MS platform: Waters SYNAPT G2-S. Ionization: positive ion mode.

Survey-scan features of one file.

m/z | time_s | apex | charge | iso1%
149.023 | 579 | 2.7e4 | - | -
317.114 | 579 | 6.6e3 | 1 | 19
252.159 | 584 | 6.9e3 | - | -
219.174 | 585 | 3.8e3 | 1 | 17
427.389 | 590 | 7.9e3 | 1 | 24
465.344 | 590 | 6.6e3 | 1 | 28
324.325 | 590 | 6.2e3 | - | -
722.503 | 590 | 3.2e3 | 1 | 42
678.477 | 591 | 6.5e3 | 1 | 38
699.407 | 591 | 4.7e3 | 1 | 45
683.430 | 591 | 4.5e3 | 1 | 39
368.424 | 592 | 2.6e4 | 1 | 23
634.452 | 592 | 9.6e3 | 1 | 38
655.381 | 592 | 8.7e3 | 1 | 39
639.406 | 592 | 7.0e3 | 1 | 39
283.224 | 592 | 4.0e3 | - | -
327.250 | 592 | 3.8e3 | 1 | 21
546.399 | 593 | 1.9e4 | 1 | 29
590.426 | 593 | 1.6e4 | 1 | 30
567.328 | 593 | 1.5e4 | 1 | 29
611.355 | 593 | 1.3e4 | 1 | 32
595.380 | 593 | 1.2e4 | 1 | 33
529.373 | 593 | 5.9e3 | 1 | 32
573.399 | 593 | 4.5e3 | 1 | 37
551.355 | 594 | 1.9e4 | 1 | 31
507.329 | 594 | 1.8e4 | 1 | 29
502.373 | 594 | 8.6e3 | 1 | 27
485.347 | 594 | 5.3e3 | 1 | 32
568.330 | 594 | 4.2e3 | 1 | 38
414.429 | 594 | 3.6e3 | 1 | 27
463.303 | 595 | 9.6e3 | 1 | 28
523.302 | 595 | 9.4e3 | 1 | 29
419.275 | 595 | 7.7e3 | 1 | 25
479.275 | 595 | 4.8e3 | 1 | 26
375.250 | 595 | 3.6e3 | - | -
309.203 | 602 | 4.8e4 | 1 | 13
531.385 | 602 | 3.7e3 | 1 | 28
325.177 | 602 | 3.3e3 | - | -
285.242 | 604 | 1.0e4 | 1 | 19
297.240 | 605 | 1.8e4 | 1 | 17
341.265 | 605 | 8.6e3 | - | -
280.263 | 608 | 7.4e3 | 1 | 22
556.441 | 610 | 4.3e3 | - | -
577.370 | 610 | 3.9e3 | 1 | 25
251.046 | 611 | 8.3e3 | - | -
512.414 | 611 | 7.0e3 | 1 | 27
517.370 | 611 | 6.7e3 | - | -
533.343 | 611 | 6.1e3 | - | -
429.318 | 612 | 1.4e4 | 1 | 24
473.344 | 612 | 1.2e4 | 1 | 24
489.318 | 612 | 6.3e3 | - | -
407.336 | 612 | 6.2e3 | - | -
445.292 | 612 | 5.3e3 | - | -
468.389 | 612 | 5.3e3 | - | -
451.362 | 612 | 4.8e3 | - | -
385.291 | 613 | 1.2e4 | 1 | 20
341.265 | 613 | 9.8e3 | 1 | 20
363.310 | 613 | 6.5e3 | 1 | 23
401.266 | 613 | 3.8e3 | - | -
357.239 | 613 | 3.7e3 | 1 | 19
545.402 | 616 | 4.8e3 | 1 | 36
299.257 | 617 | 3.7e3 | - | -
501.375 | 621 | 6.4e3 | 1 | 28
311.254 | 625 | 3.8e4 | 1 | 17
355.281 | 625 | 9.5e3 | 1 | 26
327.228 | 625 | 7.7e3 | 1 | 21
371.255 | 625 | 4.0e3 | 1 | 21
457.349 | 625 | 3.9e3 | 1 | 30
640.586 | 629 | 8.8e3 | 1 | 48
256.263 | 630 | 7.4e3 | - | -
487.360 | 632 | 5.8e3 | 1 | 24
443.333 | 633 | 1.0e4 | 1 | 22
421.351 | 633 | 3.7e3 | - | -
459.307 | 633 | 3.2e3 | 1 | 29
399.307 | 634 | 6.6e3 | 1 | 25
377.325 | 634 | 3.7e3 | - | -
282.279 | 636 | 8.6e4 | 1 | 16
139.988 | 636 | 7.1e4 | - | -
270.279 | 636 | 1.8e4 | 1 | 17
128.951 | 636 | 4.2e3 | - | -
265.252 | 636 | 4.0e3 | - | -
113.963 | 637 | 1.8e4 | - | -
522.596 | 637 | 9.0e3 | - | -
668.617 | 639 | 1.3e4 | 1 | 42
115.964 | 641 | 2.4e4 | - | -
117.959 | 641 | 8.5e3 | - | -
124.964 | 642 | 1.1e4 | 1 | 9
787.667 | 642 | 4.1e3 | 1 | 50
100.956 | 644 | 1.0e4 | - | -
118.968 | 644 | 7.4e3 | - | -
122.964 | 644 | 4.1e3 | - | -
141.983 | 645 | 2.6e4 | - | -
165.991 | 645 | 2.0e4 | - | -
116.972 | 645 | 1.9e4 | - | -
167.986 | 645 | 7.2e3 | - | -
325.271 | 645 | 6.5e3 | - | -
282.221 | 645 | 4.9e3 | - | -
143.981 | 649 | 3.2e3 | - | -
550.628 | 650 | 7.0e4 | 1 | 35
126.961 | 652 | 4.8e3 | - | -
696.648 | 655 | 5.2e3 | 1 | 46
413.322 | 655 | 3.6e3 | - | -
369.297 | 655 | 3.4e3 | - | -
163.990 | 663 | 4.4e3 | - | -
815.706 | 665 | 3.3e3 | - | -
395.220 | 666 | 7.5e3 | 1 | 22
354.193 | 666 | 5.4e3 | - | -
352.193 | 666 | 3.5e3 | 1 | 29
161.096 | 668 | 2.0e4 | - | -
249.184 | 668 | 1.2e4 | 1 | 17
577.518 | 668 | 7.4e3 | - | -
377.208 | 668 | 7.2e3 | 1 | 25
563.502 | 668 | 4.0e3 | - | -
133.065 | 668 | 3.6e3 | - | -
162.102 | 668 | 3.4e3 | - | -
176.119 | 668 | 3.2e3 | - | -
284.294 | 673 | 3.8e3 | - | -
746.458 | 674 | 5.5e3 | 2 | 76
735.991 | 674 | 5.1e3 | 2 | 70
754.446 | 674 | 4.5e3 | 2 | 72
743.980 | 674 | 4.3e3 | 2 | 89
733.519 | 674 | 3.9e3 | 2 | 83
721.968 | 675 | 9.6e3 | 2 | 70
724.444 | 675 | 9.3e3 | 2 | 79
713.978 | 675 | 8.1e3 | 2 | 73
732.432 | 675 | 7.5e3 | 2 | 75
711.503 | 675 | 6.0e3 | 2 | 89
716.456 | 675 | 4.0e3 | 2 | 77
702.432 | 676 | 1.4e4 | 2 | 69
699.954 | 676 | 1.3e4 | 2 | 70
691.966 | 676 | 1.1e4 | 2 | 78
710.419 | 676 | 1.0e4 | 2 | 67
689.490 | 676 | 9.8e3 | 2 | 72
310.310 | 676 | 6.5e3 | - | -
694.444 | 676 | 6.5e3 | 2 | 72
658.964 | 677 | 3.2e3 | 2 | 93
680.419 | 678 | 1.7e4 | 2 | 72
677.942 | 678 | 1.6e4 | 2 | 78
669.953 | 678 | 1.5e4 | 2 | 68
667.478 | 678 | 1.2e4 | 2 | 74
688.406 | 678 | 1.1e4 | 2 | 78
672.431 | 678 | 8.3e3 | 2 | 68
655.930 | 679 | 1.9e4 | 2 | 71
647.940 | 679 | 1.8e4 | 2 | 66
658.407 | 679 | 1.8e4 | 2 | 71
645.465 | 679 | 1.4e4 | 2 | 65
666.394 | 679 | 1.2e4 | 2 | 73
650.418 | 679 | 9.2e3 | 2 | 64
636.952 | 679 | 3.4e3 | 2 | 79
385.234 | 679 | 3.4e3 | - | -
636.392 | 680 | 1.5e4 | 2 | 69
633.916 | 680 | 1.5e4 | 2 | 65
625.927 | 680 | 1.4e4 | 2 | 69
623.451 | 680 | 1.1e4 | 2 | 72
644.380 | 680 | 1.0e4 | 2 | 71
628.405 | 680 | 7.1e3 | 2 | 70
614.381 | 681 | 1.3e4 | 2 | 64
611.903 | 681 | 1.3e4 | 2 | 68
603.915 | 681 | 1.2e4 | 2 | 66
601.438 | 681 | 1.0e4 | 2 | 66
622.367 | 681 | 9.3e3 | 2 | 61
606.393 | 681 | 6.3e3 | 2 | 67
592.925 | 681 | 3.3e3 | 2 | 70
581.902 | 682 | 1.0e4 | 2 | 57
589.890 | 682 | 9.3e3 | 2 | 72
592.367 | 682 | 9.2e3 | 2 | 58
579.426 | 682 | 7.4e3 | 2 | 62
600.355 | 682 | 6.3e3 | 2 | 65
584.380 | 682 | 4.7e3 | 2 | 65
567.876 | 684 | 6.2e3 | 2 | 60
559.889 | 684 | 6.1e3 | 2 | 54
570.355 | 684 | 5.4e3 | 2 | 58
557.412 | 684 | 4.7e3 | 2 | 60
578.342 | 685 | 3.9e3 | 2 | 59
562.367 | 685 | 3.2e3 | 2 | 52
545.863 | 686 | 3.7e3 | 2 | 54
548.341 | 686 | 3.7e3 | 2 | 56
537.876 | 686 | 3.6e3 | 2 | 61
603.533 | 688 | 5.0e3 | - | -
111.092 | 690 | 6.2e3 | - | -
194.140 | 691 | 4.4e3 | - | -
153.113 | 692 | 1.5e4 | - | -
155.129 | 698 | 6.7e3 | - | -
552.505 | 699 | 3.9e3 | - | -
523.471 | 700 | 5.5e3 | - | -
551.503 | 704 | 1.0e4 | - | -
413.265 | 709 | 6.4e4 | 1 | 21
429.239 | 709 | 3.9e4 | 1 | 21
149.023 | 709 | 7.4e3 | - | -
393.297 | 711 | 1.6e4 | 1 | 20
409.272 | 711 | 6.1e3 | 1 | 24
549.487 | 711 | 5.4e3 | - | -
192.124 | 714 | 6.9e3 | - | -
423.250 | 714 | 3.5e3 | - | -
537.486 | 716 | 6.3e3 | - | -
126.102 | 716 | 5.8e3 | - | -
427.281 | 719 | 3.8e3 | 1 | 29
610.183 | 719 | 3.5e3 | 1 | 61
180.124 | 720 | 4.6e3 | - | -
881.753 | 720 | 3.8e3 | - | -
536.163 | 722 | 6.8e3 | 1 | 47
557.093 | 722 | 4.7e3 | 1 | 45
338.340 | 726 | 2.2e4 | 1 | 21
780.009 | 728 | 4.0e3 | 2 | 84
782.487 | 729 | 4.8e3 | 2 | 85
790.474 | 729 | 4.2e3 | 2 | 91
760.474 | 730 | 9.8e3 | 2 | 85
768.461 | 730 | 8.8e3 | 2 | 76
757.997 | 730 | 8.7e3 | 2 | 85
750.007 | 730 | 6.9e3 | 2 | 79
747.534 | 730 | 6.5e3 | 2 | 62
752.486 | 730 | 3.6e3 | 2 | 92
738.460 | 731 | 1.7e4 | 2 | 75
746.448 | 731 | 1.5e4 | 2 | 75
735.983 | 731 | 1.5e4 | 2 | 86
727.994 | 731 | 1.2e4 | 2 | 76
725.518 | 731 | 9.7e3 | 2 | 77
730.474 | 731 | 6.8e3 | 2 | 70
716.449 | 733 | 2.1e4 | 2 | 80
713.970 | 733 | 1.9e4 | 2 | 80
724.435 | 733 | 1.8e4 | 2 | 73
705.983 | 733 | 1.6e4 | 2 | 74
703.506 | 733 | 1.3e4 | 2 | 76
708.461 | 733 | 8.4e3 | 2 | 84
140.118 | 733 | 3.5e3 | - | -
694.436 | 734 | 3.0e4 | 2 | 72
691.957 | 734 | 2.7e4 | 2 | 74
702.423 | 734 | 2.4e4 | 2 | 70
683.970 | 734 | 2.3e4 | 2 | 70
681.493 | 734 | 1.8e4 | 2 | 75
686.448 | 734 | 1.2e4 | 2 | 71
672.980 | 734 | 3.7e3 | 2 | 82
669.944 | 735 | 3.2e4 | 2 | 64
672.423 | 735 | 3.0e4 | 2 | 70
661.957 | 735 | 2.6e4 | 2 | 76
680.409 | 735 | 2.4e4 | 2 | 68
659.480 | 735 | 2.0e4 | 2 | 70
664.435 | 735 | 1.3e4 | 2 | 75
650.967 | 736 | 4.8e3 | 2 | 82
661.432 | 736 | 3.4e3 | - | -
650.409 | 737 | 3.1e4 | 2 | 68
647.932 | 737 | 3.0e4 | 2 | 68
639.943 | 737 | 2.6e4 | 2 | 61
658.396 | 737 | 2.3e4 | 2 | 66
637.467 | 737 | 1.9e4 | 2 | 69
642.422 | 737 | 1.2e4 | 2 | 67
628.954 | 737 | 4.6e3 | 2 | 80
639.418 | 737 | 3.4e3 | - | -
628.395 | 739 | 2.4e4 | 2 | 62
625.919 | 739 | 2.3e4 | 2 | 67
617.931 | 739 | 2.1e4 | 2 | 65
615.454 | 739 | 1.6e4 | 2 | 64
636.384 | 739 | 1.6e4 | 2 | 67
620.409 | 739 | 9.9e3 | 2 | 65
606.940 | 739 | 4.4e3 | 2 | 71
603.906 | 740 | 1.6e4 | 2 | 59
606.383 | 740 | 1.5e4 | 2 | 65
595.918 | 740 | 1.5e4 | 2 | 63
614.371 | 740 | 1.1e4 | 2 | 69
593.441 | 740 | 1.0e4 | 2 | 69
598.397 | 740 | 6.9e3 | 2 | 67
584.927 | 740 | 3.6e3 | 2 | 73
122.071 | 742 | 7.7e3 | - | -
441.296 | 743 | 1.1e5 | 1 | 24
584.371 | 743 | 1.0e4 | 2 | 66
581.892 | 743 | 9.8e3 | 2 | 65
573.905 | 743 | 8.9e3 | 2 | 63
571.427 | 743 | 7.1e3 | 2 | 70
592.357 | 743 | 6.5e3 | 2 | 62
419.314 | 743 | 6.2e3 | 1 | 31
576.383 | 743 | 4.7e3 | 2 | 66
457.271 | 744 | 7.5e4 | 1 | 22
559.880 | 744 | 6.0e3 | 2 | 64
562.357 | 744 | 5.6e3 | 2 | 61
551.892 | 744 | 5.5e3 | 2 | 68
549.415 | 744 | 4.0e3 | 2 | 62
570.344 | 744 | 3.6e3 | 2 | 63
554.370 | 744 | 3.3e3 | 2 | 53
202.108 | 746 | 4.4e3 | - | -
540.344 | 746 | 3.4e3 | 2 | 62
529.879 | 746 | 3.2e3 | 2 | 61
455.312 | 773 | 4.6e4 | 1 | 23
471.286 | 773 | 3.0e4 | 1 | 25
373.120 | 782 | 3.8e3 | 1 | 23
110.071 | 786 | 9.1e3 | - | -
188.093 | 792 | 4.0e3 | - | -
151.098 | 796 | 1.5e4 | - | -
579.533 | 796 | 4.4e3 | 1 | 40
134.071 | 796 | 4.1e3 | - | -
179.129 | 797 | 4.2e3 | - | -
152.118 | 798 | 4.0e3 | - | -
469.328 | 800 | 5.4e3 | 1 | 31
485.302 | 800 | 4.0e3 | 1 | 33
150.103 | 802 | 7.4e3 | - | -
204.124 | 802 | 4.6e3 | - | -
136.087 | 806 | 9.2e3 | - | -
167.129 | 806 | 4.8e3 | - | -
112.087 | 807 | 6.1e3 | - | -
178.108 | 808 | 6.2e3 | - | -
190.108 | 812 | 6.8e3 | 1 | 12
161.082 | 812 | 5.8e3 | - | -
175.097 | 812 | 4.8e3 | - | -
148.087 | 813 | 5.0e3 | - | -
177.113 | 817 | 5.5e3 | - | -
217.120 | 817 | 3.7e3 | - | -
149.082 | 818 | 1.3e4 | - | -
137.082 | 818 | 5.7e3 | - | -
163.098 | 819 | 1.2e4 | - | -
176.093 | 819 | 5.9e3 | - | -
124.087 | 821 | 1.0e4 | - | -
138.102 | 821 | 7.0e3 | - | -
206.139 | 821 | 3.6e3 | - | -
165.114 | 822 | 8.5e3 | - | -
897.727 | 830 | 1.1e4 | 1 | 48
817.667 | 831 | 1.6e4 | 1 | 47
869.698 | 831 | 1.6e4 | 1 | 52
843.682 | 832 | 2.5e4 | 1 | 50
921.729 | 832 | 1.3e4 | 1 | 58
895.714 | 832 | 1.1e4 | 1 | 55
857.697 | 832 | 9.6e3 | 1 | 54
846.697 | 832 | 4.7e3 | 1 | 37
855.682 | 832 | 4.7e3 | 1 | 60
871.710 | 833 | 1.2e4 | 1 | 48
229.140 | 833 | 8.6e3 | 1 | 26
923.742 | 834 | 1.1e4 | 1 | 56
831.681 | 834 | 6.9e3 | 1 | 55
881.699 | 834 | 3.5e3 | 1 | 67
845.692 | 835 | 1.1e4 | - | -
883.711 | 835 | 5.1e3 | 1 | 61
801.692 | 836 | 6.3e3 | 1 | 54
925.753 | 836 | 3.9e3 | 1 | 49
841.723 | 836 | 3.7e3 | - | -
885.723 | 836 | 3.3e3 | - | -
827.709 | 837 | 9.1e3 | 1 | 51
829.720 | 837 | 4.2e3 | - | -
217.104 | 837 | 4.0e3 | - | -
879.739 | 837 | 3.9e3 | 1 | 64
907.769 | 837 | 3.8e3 | - | -
144.982 | 839 | 6.0e3 | - | -
853.723 | 839 | 5.9e3 | 1 | 58
905.755 | 839 | 4.4e3 | 1 | 61
855.737 | 839 | 4.4e3 | - | -
301.075 | 839 | 3.7e3 | - | -
240.232 | 840 | 7.5e3 | 1 | 15
381.251 | 840 | 5.5e3 | 1 | 22
343.295 | 840 | 4.1e3 | 1 | 20
139.988 | 843 | 6.7e5 | 1 | 3
115.964 | 843 | 1.7e5 | - | -
165.991 | 843 | 1.4e5 | 1 | 5
124.964 | 843 | 8.6e4 | 1 | 6
117.959 | 843 | 5.8e4 | - | -
143.981 | 843 | 2.5e4 | - | -
184.001 | 843 | 1.3e4 | - | -
133.974 | 843 | 1.1e4 | - | -
130.951 | 843 | 9.1e3 | - | -
451.154 | 843 | 7.2e3 | 1 | 25
128.960 | 843 | 6.8e3 | - | -
119.957 | 843 | 6.8e3 | - | -
120.965 | 843 | 6.6e3 | - | -
138.980 | 843 | 6.4e3 | - | -
169.983 | 843 | 6.0e3 | - | -
207.017 | 843 | 5.1e3 | - | -
108.518 | 843 | 4.9e3 | - | -
185.996 | 843 | 4.8e3 | - | -
100.510 | 843 | 4.8e3 | - | -
479.187 | 843 | 4.7e3 | 1 | 22
135.970 | 843 | 4.4e3 | - | -
243.884 | 843 | 4.2e3 | - | -
122.964 | 843 | 3.9e3 | - | -
156.991 | 843 | 3.8e3 | - | -
143.959 | 843 | 3.6e3 | - | -
132.946 | 843 | 3.5e3 | - | -
104.954 | 843 | 3.2e3 | - | -
116.972 | 844 | 1.5e5 | 1 | 2
100.956 | 844 | 1.0e5 | 1 | 3
198.939 | 844 | 1.1e4 | - | -
171.978 | 844 | 6.5e3 | - | -
145.980 | 844 | 6.4e3 | - | -
148.962 | 844 | 4.6e3 | - | -
250.862 | 844 | 3.5e3 | - | -
214.917 | 845 | 7.6e4 | - | -
229.892 | 845 | 2.7e4 | - | -
232.890 | 845 | 1.6e4 | - | -
232.927 | 845 | 5.8e3 | - | -
234.886 | 845 | 5.4e3 | - | -
187.002 | 845 | 3.5e3 | - | -
230.891 | 845 | 3.2e3 | - | -
121.967 | 845 | 3.2e3 | - | -
112.967 | 846 | 1.4e4 | - | -
125.986 | 846 | 1.0e4 | - | -
140.961 | 846 | 6.4e3 | - | -
420.187 | 846 | 4.2e3 | - | -
184.885 | 846 | 3.2e3 | - | -
392.155 | 848 | 9.2e3 | 1 | 25
433.181 | 848 | 5.0e3 | 1 | 22
137.964 | 850 | 3.3e3 | - | -
182.962 | 851 | 3.6e3 | - | -
1100.486 | 856 | 3.3e3 | 1 | 61
128.951 | 870 | 3.9e4 | - | -
131.930 | 870 | 5.1e3 | 1 | 9
